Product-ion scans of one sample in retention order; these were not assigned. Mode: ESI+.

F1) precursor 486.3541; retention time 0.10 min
| m/z | rel. int. |
|---|---|
| 88.1085 | 999 |
| 172.9696 | 66 |
| 215.9533 | 59 |
| 217.9516 | 163 |
| 260.0023 | 275 |
| 278.0121 | 134 |
| 303.9837 | 70 |
| 305.9267 | 79 |
| 321.9892 | 198 |
| 338.9572 | 194 |
| 338.9856 | 55 |
| 365.9241 | 173 |
| 365.9903 | 115 |
| 383.0899 | 226 |
| 399.2419 | 60 |
| 425.9672 | 83 |
| 426.0319 | 62 |
| 426.0410 | 93 |
| 426.0633 | 104 |
| 451.2250 | 85 |
| 469.1680 | 304 |
| 469.3071 | 87 |

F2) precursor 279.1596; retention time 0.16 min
| m/z | rel. int. |
|---|---|
| 98.9716 | 999 |
| 149.0162 | 205 |
| 158.9887 | 696 |
| 159.0253 | 493 |
| 201.0376 | 229 |
| 219.0081 | 71 |
| 219.0446 | 188 |
| 219.0797 | 125 |

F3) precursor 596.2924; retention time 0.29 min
| m/z | rel. int. |
|---|---|
| 155.0622 | 216 |
| 173.0712 | 400 |
| 217.0969 | 536 |
| 235.1077 | 43 |
| 261.1235 | 47 |
| 323.1536 | 40 |
| 327.1283 | 47 |
| 345.1393 | 223 |
| 389.1639 | 358 |
| 433.1880 | 755 |
| 451.1937 | 150 |
| 561.2298 | 999 |
| 579.2404 | 318 |

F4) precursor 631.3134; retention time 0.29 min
| m/z | rel. int. |
|---|---|
| 111.0448 | 56 |
| 155.0695 | 374 |
| 173.0806 | 405 |
| 199.0950 | 48 |
| 208.1015 | 50 |
| 217.1076 | 684 |
| 261.1346 | 100 |
| 316.1512 | 57 |
| 327.1464 | 47 |
| 345.1555 | 160 |
| 389.1795 | 283 |
| 424.2022 | 64 |
| 433.2062 | 552 |
| 477.2331 | 185 |
| 527.7537 | 63 |
| 558.7739 | 79 |
| 561.2496 | 82 |
| 587.2648 | 47 |
| 605.2767 | 165 |
| 613.7947 | 94 |
| 622.8031 | 89 |
| 631.3119 | 999 |

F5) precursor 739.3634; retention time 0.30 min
| m/z | rel. int. |
|---|---|
| 155.0702 | 205 |
| 173.0802 | 212 |
| 217.1062 | 415 |
| 261.1353 | 61 |
| 327.1462 | 52 |
| 345.1544 | 84 |
| 389.1796 | 267 |
| 424.2042 | 46 |
| 433.2070 | 486 |
| 434.2093 | 40 |
| 477.2356 | 103 |
| 561.2588 | 91 |
| 605.2819 | 145 |
| 635.8016 | 36 |
| 649.3066 | 358 |
| 650.3146 | 43 |
| 657.8198 | 50 |
| 693.3321 | 154 |
| 721.8397 | 72 |
| 722.3482 | 50 |
| 730.8489 | 56 |
| 739.3602 | 999 |

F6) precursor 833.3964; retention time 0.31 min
| m/z | rel. int. |
|---|---|
| 155.0690 | 646 |
| 173.0807 | 406 |
| 217.1057 | 858 |
| 218.1110 | 124 |
| 261.1322 | 229 |
| 316.1512 | 109 |
| 345.1573 | 91 |
| 389.1813 | 448 |
| 424.2021 | 91 |
| 433.2060 | 999 |
| 434.2107 | 255 |
| 477.2300 | 337 |
| 605.2830 | 256 |
| 606.2902 | 85 |
| 649.3054 | 551 |
| 650.3092 | 191 |
| 693.3334 | 324 |
| 694.3395 | 125 |
| 816.3826 | 170 |
| 821.3708 | 98 |
| 824.8760 | 134 |
| 825.3813 | 105 |

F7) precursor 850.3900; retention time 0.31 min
| m/z | rel. int. |
|---|---|
| 155.0702 | 703 |
| 173.0820 | 403 |
| 217.1086 | 848 |
| 218.1097 | 122 |
| 261.1357 | 261 |
| 316.1528 | 89 |
| 345.1564 | 104 |
| 389.1829 | 456 |
| 390.1859 | 181 |
| 424.2020 | 86 |
| 433.2070 | 999 |
| 434.2115 | 274 |
| 435.2145 | 86 |
| 477.2335 | 323 |
| 561.2579 | 180 |
| 605.2814 | 207 |
| 649.3090 | 567 |
| 650.3167 | 257 |
| 693.3336 | 322 |
| 694.3492 | 86 |
| 815.2919 | 85 |
| 847.6912 | 103 |

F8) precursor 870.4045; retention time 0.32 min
| m/z | rel. int. |
|---|---|
| 155.0704 | 453 |
| 173.0805 | 321 |
| 217.1074 | 567 |
| 261.1341 | 196 |
| 345.1549 | 108 |
| 389.1793 | 401 |
| 390.1847 | 113 |
| 433.2045 | 999 |
| 434.2111 | 226 |
| 477.2333 | 206 |
| 561.2516 | 131 |
| 605.2794 | 224 |
| 649.3058 | 536 |
| 650.3093 | 204 |
| 693.3286 | 216 |
| 694.3283 | 99 |
| 821.3795 | 153 |
| 835.3611 | 230 |
| 852.9126 | 148 |
| 853.3835 | 175 |
| 865.3995 | 271 |
| 866.4126 | 227 |

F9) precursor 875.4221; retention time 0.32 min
| m/z | rel. int. |
|---|---|
| 155.0701 | 480 |
| 173.0802 | 347 |
| 217.1071 | 573 |
| 261.1320 | 232 |
| 345.1540 | 110 |
| 389.1811 | 372 |
| 390.1826 | 91 |
| 424.2013 | 104 |
| 433.2045 | 999 |
| 434.2126 | 223 |
| 477.2363 | 269 |
| 605.2797 | 236 |
| 649.3043 | 546 |
| 650.3071 | 178 |
| 693.3286 | 275 |
| 821.3825 | 130 |
| 858.3872 | 571 |
| 865.4020 | 294 |
| 866.4091 | 169 |
| 866.9247 | 177 |
| 869.7562 | 110 |
| 870.0833 | 109 |

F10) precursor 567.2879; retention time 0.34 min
| m/z | rel. int. |
|---|---|
| 111.0439 | 69 |
| 155.0702 | 304 |
| 173.0805 | 280 |
| 208.1002 | 49 |
| 217.1067 | 492 |
| 261.1332 | 104 |
| 316.1524 | 65 |
| 345.1546 | 70 |
| 389.1787 | 185 |
| 424.1999 | 67 |
| 433.2056 | 433 |
| 434.2087 | 43 |
| 477.2294 | 169 |
| 494.7486 | 35 |
| 532.2522 | 54 |
| 539.2661 | 35 |
| 549.7688 | 127 |
| 550.2671 | 64 |
| 558.7761 | 134 |
| 559.2717 | 37 |
| 561.2436 | 32 |
| 567.2864 | 999 |

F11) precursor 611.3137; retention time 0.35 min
| m/z | rel. int. |
|---|---|
| 111.0439 | 29 |
| 155.0701 | 206 |
| 173.0801 | 138 |
| 199.0959 | 21 |
| 217.1062 | 340 |
| 261.1329 | 93 |
| 316.1519 | 43 |
| 345.1537 | 25 |
| 389.1825 | 102 |
| 424.2042 | 29 |
| 433.2052 | 368 |
| 434.2082 | 24 |
| 477.2330 | 124 |
| 478.2346 | 25 |
| 532.2468 | 24 |
| 549.7733 | 36 |
| 571.7790 | 22 |
| 594.2855 | 21 |
| 602.7973 | 127 |
| 603.2983 | 34 |
| 605.2808 | 40 |
| 611.3111 | 999 |

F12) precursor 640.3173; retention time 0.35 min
| m/z | rel. int. |
|---|---|
| 155.0703 | 70 |
| 173.0803 | 55 |
| 217.1074 | 79 |
| 261.1325 | 41 |
| 345.1551 | 31 |
| 389.1810 | 153 |
| 433.2053 | 98 |
| 477.2291 | 53 |
| 561.2473 | 43 |
| 605.2792 | 482 |
| 612.9221 | 24 |
| 623.2888 | 32 |
| 640.3079 | 999 |

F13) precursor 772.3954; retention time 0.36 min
| m/z | rel. int. |
|---|---|
| 155.0708 | 54 |
| 173.0805 | 28 |
| 217.1074 | 79 |
| 261.1320 | 48 |
| 323.1697 | 38 |
| 389.1839 | 44 |
| 433.2066 | 317 |
| 477.2329 | 82 |
| 539.2670 | 33 |
| 605.2748 | 39 |
| 649.3071 | 372 |
| 693.3332 | 102 |
| 737.3519 | 33 |
| 755.3661 | 206 |
| 772.3923 | 999 |

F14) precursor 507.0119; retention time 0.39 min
| m/z | rel. int. |
|---|---|
| 151.1228 | 22 |
| 172.9771 | 7 |
| 187.0999 | 102 |
| 189.0962 | 28 |
| 267.0660 | 5 |
| 285.0765 | 30 |
| 287.0736 | 7 |
| 395.0451 | 80 |
| 397.0420 | 117 |
| 505.3928 | 5 |
| 507.0108 | 999 |

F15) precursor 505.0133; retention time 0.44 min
| m/z | rel. int. |
|---|---|
| 151.1239 | 14 |
| 172.9770 | 9 |
| 187.0994 | 106 |
| 267.0695 | 8 |
| 285.0786 | 26 |
| 395.0435 | 124 |
| 503.4073 | 7 |
| 505.0153 | 999 |

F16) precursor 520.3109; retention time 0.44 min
| m/z | rel. int. |
|---|---|
| 88.0777 | 26 |
| 88.1137 | 548 |
| 520.3123 | 999 |

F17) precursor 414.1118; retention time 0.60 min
| m/z | rel. int. |
|---|---|
| 88.1134 | 999 |
| 98.9845 | 63 |
| 208.9516 | 84 |
| 210.9522 | 40 |
| 318.9219 | 64 |
| 320.9195 | 210 |
| 396.9240 | 355 |
| 414.1112 | 359 |

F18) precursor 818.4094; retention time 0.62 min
| m/z | rel. int. |
|---|---|
| 119.0848 | 106 |
| 281.1376 | 90 |
| 387.1821 | 332 |
| 404.2114 | 141 |
| 415.2122 | 999 |
| 432.2376 | 509 |
| 818.4118 | 428 |

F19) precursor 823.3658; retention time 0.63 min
| m/z | rel. int. |
|---|---|
| 409.1617 | 249 |
| 437.1936 | 999 |
| 823.3672 | 277 |

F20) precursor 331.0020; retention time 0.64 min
| m/z | rel. int. |
|---|---|
| 80.9773 | 66 |
| 92.0581 | 118 |
| 98.9852 | 999 |
| 100.9883 | 41 |
| 149.0240 | 107 |
| 150.0265 | 50 |
| 174.9909 | 294 |
| 176.9870 | 456 |
| 205.0840 | 48 |
| 244.2285 | 775 |
| 252.9940 | 391 |
| 253.0123 | 62 |
| 254.9977 | 183 |
| 314.1499 | 69 |
| 331.0027 | 948 |

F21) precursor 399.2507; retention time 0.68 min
| m/z | rel. int. |
|---|---|
| 80.9773 | 39 |
| 88.1124 | 20 |
| 98.9853 | 285 |
| 180.9780 | 21 |
| 199.0735 | 76 |
| 208.9535 | 131 |
| 210.9516 | 176 |
| 256.9601 | 37 |
| 279.0505 | 20 |
| 299.1609 | 176 |
| 300.2589 | 34 |
| 320.9176 | 291 |
| 322.9176 | 364 |
| 338.9646 | 247 |
| 358.2021 | 22 |
| 381.2195 | 15 |
| 399.2459 | 999 |

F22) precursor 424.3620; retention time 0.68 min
| m/z | rel. int. |
|---|---|
| 89.0720 | 55 |
| 105.0717 | 422 |
| 121.0620 | 96 |
| 149.0209 | 189 |
| 208.1586 | 84 |
| 239.1461 | 999 |
| 266.2074 | 158 |
| 325.2818 | 139 |
| 407.1407 | 933 |
| 407.1663 | 273 |
| 407.3396 | 585 |
| 424.3643 | 936 |

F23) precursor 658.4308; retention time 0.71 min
| m/z | rel. int. |
|---|---|
| 244.2273 | 999 |
| 658.4321 | 145 |

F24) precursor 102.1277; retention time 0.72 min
| m/z | rel. int. |
|---|---|
| 58.0691 | 19 |
| 60.0479 | 480 |
| 60.0844 | 280 |
| 102.1297 | 999 |

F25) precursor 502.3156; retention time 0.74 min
| m/z | rel. int. |
|---|---|
| 88.0789 | 43 |
| 88.1136 | 462 |
| 100.1142 | 34 |
| 102.1329 | 46 |
| 119.0839 | 63 |
| 216.9593 | 25 |
| 415.2140 | 111 |
| 440.8807 | 24 |
| 441.8931 | 190 |
| 441.9260 | 36 |
| 442.8796 | 48 |
| 457.2193 | 49 |
| 460.8617 | 37 |
| 502.3140 | 999 |

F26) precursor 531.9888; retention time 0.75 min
| m/z | rel. int. |
|---|---|
| 55.0591 | 52 |
| 83.0865 | 81 |
| 100.1143 | 999 |
| 102.1298 | 294 |
| 531.9890 | 685 |

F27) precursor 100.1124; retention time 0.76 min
| m/z | rel. int. |
|---|---|
| 55.0574 | 999 |
| 83.0880 | 758 |
| 100.1149 | 819 |

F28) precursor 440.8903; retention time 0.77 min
| m/z | rel. int. |
|---|---|
| 63.0476 | 10 |
| 104.9930 | 6 |
| 137.0017 | 29 |
| 178.9875 | 25 |
| 198.9442 | 35 |
| 216.9457 | 18 |
| 216.9580 | 32 |
| 216.9758 | 28 |
| 218.9554 | 28 |
| 292.9509 | 32 |
| 326.9227 | 125 |
| 326.9431 | 11 |
| 328.9055 | 23 |
| 328.9205 | 143 |
| 328.9357 | 85 |
| 328.9502 | 34 |
| 330.9153 | 46 |
| 440.8880 | 999 |

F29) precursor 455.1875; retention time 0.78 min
| m/z | rel. int. |
|---|---|
| 98.9858 | 66 |
| 210.9491 | 48 |
| 212.9467 | 46 |
| 213.9522 | 22 |
| 322.9157 | 21 |
| 323.9143 | 31 |
| 324.9148 | 29 |
| 325.9184 | 63 |
| 436.8907 | 130 |
| 437.8839 | 521 |
| 455.1865 | 999 |

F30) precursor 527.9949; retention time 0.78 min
| m/z | rel. int. |
|---|---|
| 83.0877 | 103 |
| 100.1124 | 999 |
| 264.8635 | 62 |
| 527.9935 | 603 |

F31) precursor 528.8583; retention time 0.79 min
| m/z | rel. int. |
|---|---|
| 100.1124 | 85 |
| 101.1143 | 38 |
| 154.8997 | 18 |
| 172.8616 | 88 |
| 172.9769 | 19 |
| 174.8596 | 44 |
| 174.8699 | 19 |
| 174.9487 | 9 |
| 210.9242 | 118 |
| 228.8847 | 54 |
| 230.8811 | 14 |
| 264.8679 | 81 |
| 266.8636 | 82 |
| 320.8936 | 34 |
| 356.8806 | 41 |
| 358.8664 | 223 |
| 416.9330 | 29 |
| 418.9369 | 39 |
| 528.8560 | 999 |

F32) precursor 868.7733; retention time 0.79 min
| m/z | rel. int. |
|---|---|
| 324.9337 | 53 |
| 326.9289 | 111 |
| 328.9276 | 65 |
| 434.8957 | 206 |
| 436.8955 | 761 |
| 437.1981 | 52 |
| 438.8922 | 859 |
| 440.8834 | 156 |
| 868.7640 | 999 |

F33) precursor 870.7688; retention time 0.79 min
| m/z | rel. int. |
|---|---|
| 326.9287 | 93 |
| 328.9229 | 65 |
| 434.9008 | 63 |
| 436.8965 | 471 |
| 438.8933 | 854 |
| 440.8889 | 486 |
| 442.8935 | 37 |
| 870.7705 | 999 |

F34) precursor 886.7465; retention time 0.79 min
| m/z | rel. int. |
|---|---|
| 450.8692 | 90 |
| 452.8682 | 604 |
| 454.8639 | 999 |
| 456.8616 | 583 |
| 458.8619 | 56 |
| 886.7460 | 494 |

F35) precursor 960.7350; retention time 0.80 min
| m/z | rel. int. |
|---|---|
| 210.9205 | 26 |
| 266.8622 | 26 |
| 326.8806 | 23 |
| 356.8682 | 37 |
| 358.8644 | 44 |
| 360.8587 | 44 |
| 526.8511 | 73 |
| 528.8528 | 400 |
| 530.8500 | 447 |
| 532.8493 | 124 |
| 788.7413 | 41 |
| 900.6927 | 21 |
| 900.7288 | 27 |
| 960.7216 | 999 |

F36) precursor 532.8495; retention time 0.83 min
| m/z | rel. int. |
|---|---|
| 83.0896 | 427 |
| 84.0970 | 73 |
| 100.1125 | 999 |
| 101.1128 | 259 |
| 101.1218 | 200 |
| 102.1308 | 321 |
| 103.1310 | 222 |
| 104.9944 | 122 |
| 174.8622 | 210 |
| 176.8599 | 317 |
| 210.9237 | 404 |
| 212.9230 | 203 |
| 230.8834 | 241 |
| 266.8665 | 454 |
| 268.8646 | 260 |
| 308.9546 | 140 |
| 356.8601 | 75 |
| 360.8676 | 415 |
| 420.9302 | 570 |
| 450.8841 | 464 |

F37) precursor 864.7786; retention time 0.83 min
| m/z | rel. int. |
|---|---|
| 324.9289 | 123 |
| 434.8993 | 976 |
| 436.8960 | 875 |
| 864.7773 | 999 |

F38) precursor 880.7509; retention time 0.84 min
| m/z | rel. int. |
|---|---|
| 430.8848 | 89 |
| 431.8932 | 152 |
| 432.8831 | 148 |
| 433.8904 | 123 |
| 450.8731 | 999 |
| 452.8695 | 997 |
| 880.7462 | 286 |

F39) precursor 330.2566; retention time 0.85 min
| m/z | rel. int. |
|---|---|
| 91.0556 | 244 |
| 98.9851 | 23 |
| 100.0769 | 91 |
| 149.0229 | 433 |
| 205.0845 | 163 |
| 239.0660 | 28 |
| 254.2457 | 255 |
| 272.2628 | 22 |
| 277.2301 | 41 |
| 312.2417 | 18 |
| 313.1417 | 335 |
| 313.2514 | 26 |
| 330.2566 | 999 |

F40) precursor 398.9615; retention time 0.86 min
| m/z | rel. int. |
|---|---|
| 98.9823 | 19 |
| 172.9775 | 27 |
| 199.0726 | 20 |
| 256.9626 | 22 |
| 256.9875 | 11 |
| 299.1511 | 30 |
| 324.9041 | 28 |
| 325.9260 | 6 |
| 338.9587 | 34 |
| 338.9819 | 13 |
| 381.9655 | 14 |
| 381.9997 | 101 |
| 398.9642 | 999 |

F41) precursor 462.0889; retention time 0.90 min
| m/z | rel. int. |
|---|---|
| 88.1133 | 999 |
| 444.9059 | 43 |

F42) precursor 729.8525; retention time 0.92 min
| m/z | rel. int. |
|---|---|
| 172.9767 | 137 |
| 282.9438 | 108 |
| 284.9413 | 47 |
| 392.9145 | 99 |
| 394.9110 | 123 |
| 712.8250 | 999 |
| 729.8500 | 174 |

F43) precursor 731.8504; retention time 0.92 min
| m/z | rel. int. |
|---|---|
| 172.9767 | 139 |
| 282.9460 | 66 |
| 284.9436 | 85 |
| 394.9112 | 142 |
| 396.9091 | 61 |
| 714.8237 | 999 |
| 731.8473 | 217 |

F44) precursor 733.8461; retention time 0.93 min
| m/z | rel. int. |
|---|---|
| 172.9762 | 103 |
| 174.9744 | 57 |
| 284.9432 | 79 |
| 394.9119 | 77 |
| 396.9099 | 106 |
| 716.8205 | 999 |
| 733.8371 | 286 |

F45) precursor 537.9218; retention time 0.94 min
| m/z | rel. int. |
|---|---|
| 98.9854 | 60 |
| 208.9532 | 131 |
| 318.9203 | 310 |
| 520.8938 | 999 |
| 537.9225 | 67 |

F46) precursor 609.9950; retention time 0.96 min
| m/z | rel. int. |
|---|---|
| 88.0765 | 138 |
| 88.1124 | 999 |
| 609.9947 | 782 |

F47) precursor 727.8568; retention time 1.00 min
| m/z | rel. int. |
|---|---|
| 172.9756 | 169 |
| 282.9450 | 165 |
| 392.9147 | 223 |
| 600.8613 | 54 |
| 710.8282 | 999 |
| 727.8601 | 170 |

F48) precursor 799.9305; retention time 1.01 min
| m/z | rel. int. |
|---|---|
| 88.0765 | 17 |
| 88.1128 | 213 |
| 272.2584 | 369 |
| 273.2628 | 42 |
| 274.2664 | 29 |
| 799.9308 | 999 |

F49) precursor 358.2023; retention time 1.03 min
| m/z | rel. int. |
|---|---|
| 149.0227 | 41 |
| 167.0826 | 43 |
| 256.9676 | 366 |
| 313.1467 | 78 |
| 341.0949 | 999 |
| 358.2032 | 225 |

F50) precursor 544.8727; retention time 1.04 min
| m/z | rel. int. |
|---|---|
| 100.0772 | 22 |
| 272.2590 | 529 |
| 273.2627 | 458 |
| 527.8888 | 53 |
| 544.8741 | 999 |

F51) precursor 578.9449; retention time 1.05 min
| m/z | rel. int. |
|---|---|
| 59.0622 | 296 |
| 59.0733 | 49 |
| 578.9470 | 999 |

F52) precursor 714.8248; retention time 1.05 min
| m/z | rel. int. |
|---|---|
| 137.0044 | 34 |
| 172.9756 | 261 |
| 174.9741 | 64 |
| 272.2516 | 34 |
| 282.9442 | 48 |
| 284.9283 | 18 |
| 284.9446 | 88 |
| 286.9445 | 27 |
| 392.9041 | 21 |
| 392.9279 | 31 |
| 394.8889 | 31 |
| 394.9101 | 88 |
| 394.9364 | 31 |
| 396.9103 | 178 |
| 542.8648 | 24 |
| 544.8770 | 18 |
| 604.8577 | 77 |
| 696.8546 | 103 |
| 714.8229 | 999 |

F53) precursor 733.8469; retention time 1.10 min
| m/z | rel. int. |
|---|---|
| 172.9758 | 103 |
| 174.9739 | 55 |
| 282.9439 | 41 |
| 284.9429 | 60 |
| 394.9129 | 82 |
| 396.9066 | 78 |
| 716.8199 | 999 |
| 733.8427 | 208 |

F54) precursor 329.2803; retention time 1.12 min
| m/z | rel. int. |
|---|---|
| 98.9850 | 999 |
| 174.9913 | 412 |
| 176.9904 | 365 |
| 251.0030 | 302 |
| 252.9984 | 480 |
| 270.1481 | 90 |
| 284.2209 | 172 |
| 312.1705 | 48 |

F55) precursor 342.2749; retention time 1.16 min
| m/z | rel. int. |
|---|---|
| 59.0625 | 605 |
| 88.1112 | 27 |
| 88.1219 | 28 |
| 180.9779 | 45 |
| 240.9838 | 34 |
| 301.1400 | 302 |
| 324.2891 | 29 |
| 342.2762 | 999 |

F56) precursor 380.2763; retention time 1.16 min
| m/z | rel. int. |
|---|---|
| 88.1127 | 45 |
| 102.1282 | 999 |
| 133.0904 | 42 |
| 195.1225 | 117 |
| 214.9525 | 49 |
| 258.9660 | 45 |
| 259.9561 | 121 |
| 279.0942 | 145 |
| 345.2074 | 41 |
| 362.9686 | 42 |
| 363.2133 | 95 |
| 363.3045 | 103 |
| 380.2728 | 275 |

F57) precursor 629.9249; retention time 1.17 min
| m/z | rel. int. |
|---|---|
| 93.0109 | 43 |
| 202.9813 | 72 |
| 318.9233 | 127 |
| 612.8977 | 999 |
| 629.9211 | 144 |

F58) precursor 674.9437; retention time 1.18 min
| m/z | rel. int. |
|---|---|
| 59.0620 | 244 |
| 167.9945 | 11 |
| 172.9751 | 24 |
| 173.9749 | 17 |
| 578.8038 | 31 |
| 600.8574 | 11 |
| 657.9384 | 44 |
| 674.9442 | 999 |

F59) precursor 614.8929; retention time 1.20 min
| m/z | rel. int. |
|---|---|
| 75.0049 | 15 |
| 90.9918 | 11 |
| 93.0097 | 16 |
| 98.9850 | 11 |
| 98.9977 | 28 |
| 202.9855 | 16 |
| 204.9811 | 32 |
| 208.9568 | 45 |
| 254.2300 | 18 |
| 254.2477 | 63 |
| 255.2411 | 18 |
| 255.2548 | 63 |
| 294.9695 | 126 |
| 296.9873 | 29 |
| 318.9236 | 136 |
| 320.9164 | 81 |
| 446.9983 | 24 |
| 503.2316 | 38 |
| 614.8894 | 999 |

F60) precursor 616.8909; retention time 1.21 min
| m/z | rel. int. |
|---|---|
| 93.0124 | 65 |
| 95.0084 | 31 |
| 98.9889 | 55 |
| 110.9733 | 43 |
| 202.9779 | 35 |
| 204.9713 | 33 |
| 204.9888 | 18 |
| 208.9507 | 66 |
| 210.9474 | 78 |
| 254.2419 | 33 |
| 254.2604 | 20 |
| 255.2460 | 26 |
| 296.9642 | 28 |
| 298.9864 | 43 |
| 318.9148 | 15 |
| 320.9211 | 148 |
| 322.9034 | 22 |
| 334.2315 | 23 |
| 412.9042 | 34 |
| 414.9131 | 42 |
| 572.7604 | 20 |
| 616.8927 | 999 |

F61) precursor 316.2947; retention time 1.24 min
| m/z | rel. int. |
|---|---|
| 59.0635 | 999 |
| 88.1143 | 84 |
| 230.2495 | 44 |
| 240.2326 | 52 |
| 258.2423 | 87 |
| 274.1987 | 48 |
| 316.2932 | 749 |

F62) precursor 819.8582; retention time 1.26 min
| m/z | rel. int. |
|---|---|
| 172.9748 | 66 |
| 282.9456 | 86 |
| 392.9122 | 124 |
| 484.9142 | 66 |
| 802.8286 | 999 |
| 819.8552 | 147 |

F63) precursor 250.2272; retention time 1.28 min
| m/z | rel. int. |
|---|---|
| 88.1137 | 50 |
| 100.1164 | 207 |
| 123.0833 | 57 |
| 124.0881 | 633 |
| 166.1315 | 828 |
| 204.1403 | 57 |
| 208.1171 | 77 |
| 208.1808 | 877 |
| 215.1265 | 39 |
| 222.1216 | 80 |
| 250.2266 | 999 |

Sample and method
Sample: run type: standard; material: lipid standards
Data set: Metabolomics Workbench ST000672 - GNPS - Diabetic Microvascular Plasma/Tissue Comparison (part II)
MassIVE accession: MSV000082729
